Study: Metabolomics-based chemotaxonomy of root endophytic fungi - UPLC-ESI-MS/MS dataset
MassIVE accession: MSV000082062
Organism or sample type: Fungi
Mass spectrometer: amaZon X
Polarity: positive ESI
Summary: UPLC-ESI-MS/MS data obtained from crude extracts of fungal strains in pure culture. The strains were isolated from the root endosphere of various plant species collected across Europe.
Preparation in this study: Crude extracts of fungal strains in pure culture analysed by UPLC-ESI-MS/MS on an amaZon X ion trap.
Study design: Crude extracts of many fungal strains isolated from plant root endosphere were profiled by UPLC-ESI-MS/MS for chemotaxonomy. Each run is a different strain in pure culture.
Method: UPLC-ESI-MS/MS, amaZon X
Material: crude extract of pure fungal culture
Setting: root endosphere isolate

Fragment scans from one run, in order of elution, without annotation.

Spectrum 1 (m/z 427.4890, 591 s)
weak [up to 25%] at m/z 187.067	222.932	233.005	261.062	263.133	288.967	307.255	314.998	329.995	342.034	343.030	351.053	364.991	368.095	377.866	406.116	407.712.
strong [over 25%] at m/z 220.958	390.119	408.119	409.151	410.121.

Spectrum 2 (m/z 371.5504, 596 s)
weak [up to 25%] at m/z 137.066	147.122	162.995	166.052	177.157	179.089	189.126	201.151	205.012	219.134	221.158	231.065	233.127	247.087	299.090	315.194	325.229	343.154	354.152	355.180.
strong [over 25%] at m/z 165.056	353.172.

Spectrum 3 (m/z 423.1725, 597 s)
weak [up to 25%] at m/z 139.137	171.038	198.974	201.075	265.108	279.027	293.037	307.056	309.021	335.085	337.088	353.004	377.246	379.196	385.189	388.194	393.174	406.132.
strong [over 25%] at m/z 387.117	403.149	404.164	405.140.

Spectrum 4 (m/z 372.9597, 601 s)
weak [up to 25%] at m/z 121.149	135.147	137.127	149.159	165.051	179.061	191.150	203.156	205.052	221.194	231.093	233.107	313.179	327.197	328.228	337.173	346.234	353.198	356.198.
strong [over 25%] at m/z 177.154	345.215	355.185.

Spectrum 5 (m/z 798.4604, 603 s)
weak [up to 25%] at m/z 343.093	358.091	359.180	370.102	397.081	407.135	408.163	409.155	425.190	428.143	492.768	493.032	493.598	494.144	522.055	658.153	659.226	661.143.
strong [over 25%] at m/z 369.064	426.177	427.134	660.190.

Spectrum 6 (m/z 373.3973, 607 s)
weak [up to 25%] at m/z 121.103	137.110	147.095	149.114	163.048	165.069	166.068	178.171	189.217	191.237	203.143	205.079	221.193	231.078	327.236	328.205	337.200	346.218	356.140.
strong [over 25%] at m/z 177.156	345.209	355.172.

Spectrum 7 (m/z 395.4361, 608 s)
weak [up to 25%] at m/z 130.053	161.125	162.110	179.037	187.986	228.115	243.959	270.224	273.053	287.197	288.077	325.023	366.100	367.162	368.201	375.949	376.143	377.022	377.277	379.323.
strong [over 25%] at m/z 187.028	287.108.

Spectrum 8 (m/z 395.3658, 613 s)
weak [up to 25%] at m/z 188.035	189.116	199.085	201.080	234.985	239.075	256.067	267.165	269.142	272.029	272.999	289.094	307.102	339.123	357.176	367.171	376.171	377.174	378.390.
strong [over 25%] at m/z 187.022	287.108	375.126.

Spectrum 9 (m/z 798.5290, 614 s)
weak [up to 25%] at m/z 343.043	358.081	370.108	407.164	408.109	493.003	493.365	658.161	659.266	661.148	778.215.
strong [over 25%] at m/z 369.092	409.159	424.084	425.133	426.135	427.148	428.131	660.209	779.278	780.288	781.312.

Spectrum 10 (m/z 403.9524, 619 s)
weak [up to 25%] at m/z 196.964	201.014	211.044	213.052	214.952	225.032	239.016	251.081	254.979	265.033	267.057	279.021	283.234	347.124	376.139	377.197.
strong [over 25%] at m/z 199.025	252.968	375.163	385.115	386.100	387.133.

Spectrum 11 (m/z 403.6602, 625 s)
weak [up to 25%] at m/z 149.131	197.006	201.029	211.056	213.061	239.011	241.014	255.042	265.042	267.075	279.085	281.076	283.267	347.117	376.118	377.135.
strong [over 25%] at m/z 198.986	253.032	375.121	385.132	386.140	387.108.

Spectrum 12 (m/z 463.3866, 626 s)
weak [up to 25%] at m/z 199.008	222.980	265.153	275.154	279.012	321.038	345.069	359.098	375.172	385.121	402.125	404.117	405.036	425.121	429.113	430.108	443.163	444.100	446.129	447.061.
strong [over 25%] at m/z 403.088	445.119.
